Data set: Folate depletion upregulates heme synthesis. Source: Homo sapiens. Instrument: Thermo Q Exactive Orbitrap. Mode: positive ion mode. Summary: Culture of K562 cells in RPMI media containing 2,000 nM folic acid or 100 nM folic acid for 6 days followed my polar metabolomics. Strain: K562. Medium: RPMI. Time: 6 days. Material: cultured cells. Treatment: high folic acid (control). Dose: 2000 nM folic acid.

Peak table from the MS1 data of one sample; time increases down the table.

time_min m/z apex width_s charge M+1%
8.30 326.099 1.6e5 11 - -
8.30 171.029 1.5e5 11 - -
8.30 288.083 1.5e5 17 - -
8.30 431.089 1.4e5 11 - -
8.30 746.606 1.4e5 28 - -
8.30 471.012 1.4e5 9 - -
8.30 321.093 1.4e5 11 - -
8.30 318.027 1.3e5 11 - -
8.30 291.071 1.3e5 11 - -
8.30 373.088 1.3e5 13 - -
8.30 301.103 1.2e5 24 - -
8.30 375.103 1.2e5 21 - -
8.30 316.188 1.1e5 13 - -
8.34 264.108 8.2e5 19 - -
8.34 332.065 7.8e5 13 - -
8.34 231.098 7.6e5 28 - -
8.34 297.028 6.7e5 13 - -
8.34 148.061 5.9e5 21 - -
8.34 190.071 5.2e5 26 - -
8.34 235.093 5.2e5 17 - -
8.34 237.051 4.2e5 15 - -
8.34 122.027 4.1e5 11 - -
8.34 269.077 3.8e5 24 - -
8.34 201.016 3.4e5 13 - -
8.34 313.067 2.9e5 19 - -
8.34 90.055 2.6e5 13 - -
8.34 132.102 2.1e5 36 - -
8.34 226.180 1.9e5 84 - -
8.34 223.027 1.8e5 9 - -
8.34 133.061 1.7e5 11 - -
8.34 574.096 1.7e5 13 - -
8.34 251.022 1.6e5 11 - -
8.34 315.038 1.5e5 9 - -
8.34 363.104 1.5e5 13 - -
8.34 226.083 1.4e5 9 - -
8.34 280.103 1.4e5 13 - -
8.34 86.097 1.3e5 13 - -
8.34 762.593 1.1e5 9 - -
8.38 424.102 1.1e6 15 1 15
8.38 216.018 4.3e5 24 - -
8.38 147.077 4.3e5 15 - -
8.38 138.030 2.6e5 9 - -
8.38 259.114 2.5e5 13 - -
8.38 241.046 1.7e5 15 - -
8.38 216.087 1.5e5 21 - -
8.38 347.109 1.4e5 19 - -
8.38 415.135 1.4e5 9 - -
8.41 243.011 1.4e6 11 - -
8.41 353.059 1.2e6 11 - -
8.41 284.077 1.1e6 15 1 15
8.41 322.106 5.9e5 13 - -
8.41 234.097 5.6e5 19 - -
8.41 325.031 4.9e5 21 - -
8.41 174.992 3.7e5 24 - -
8.41 258.985 2.3e5 9 - -
8.41 159.077 1.9e5 28 - -
8.41 395.123 1.8e5 11 - -
8.41 464.145 1.7e5 15 - -
8.41 318.094 1.5e5 11 - -
8.41 101.108 1.3e5 71 - -
8.45 308.091 1.5e6 26 1 14
8.45 277.103 1.0e6 15 - -
8.45 192.087 7.5e5 15 - -
8.45 491.145 7.5e5 11 - -
8.45 173.056 7.3e5 28 - -
8.45 350.102 6.5e5 11 - -
8.45 172.061 5.2e5 32 - -
8.45 314.086 4.9e5 19 - -
8.45 256.093 4.4e5 21 - -
8.45 236.113 3.9e5 13 - -
8.45 312.083 3.9e5 15 - -
8.45 256.045 3.7e5 15 - -
8.45 247.140 3.2e5 13 - -
8.45 262.092 2.9e5 28 - -
8.45 270.061 2.7e5 28 - -
8.45 266.087 2.7e5 24 - -
8.45 283.093 2.7e5 15 - -
8.45 241.082 2.7e5 28 - -
8.45 261.058 2.4e5 17 - -
8.45 396.144 2.2e5 9 - -
8.45 280.072 1.7e5 17 - -
8.45 242.077 1.7e5 26 - -
8.45 474.257 1.7e5 11 - -
8.45 369.094 1.5e5 15 - -
8.45 319.114 1.4e5 26 - -
8.45 88.076 1.0e5 9 - -
8.48 239.139 1.6e6 32 1 13
8.48 172.024 1.5e6 15 - -
8.48 397.146 1.0e6 13 1 16
8.48 214.091 9.6e5 19 - -
8.48 281.068 8.0e5 21 - -
8.48 326.125 7.5e5 11 - -
8.48 202.072 6.8e5 13 - -
8.48 287.088 6.5e5 32 - -
8.48 258.061 6.1e5 21 - -
8.48 171.040 3.9e5 30 - -
8.48 191.067 3.6e5 28 - -
8.48 194.066 3.5e5 21 - -
8.48 261.072 3.3e5 15 - -
8.48 263.000 3.1e5 13 - -
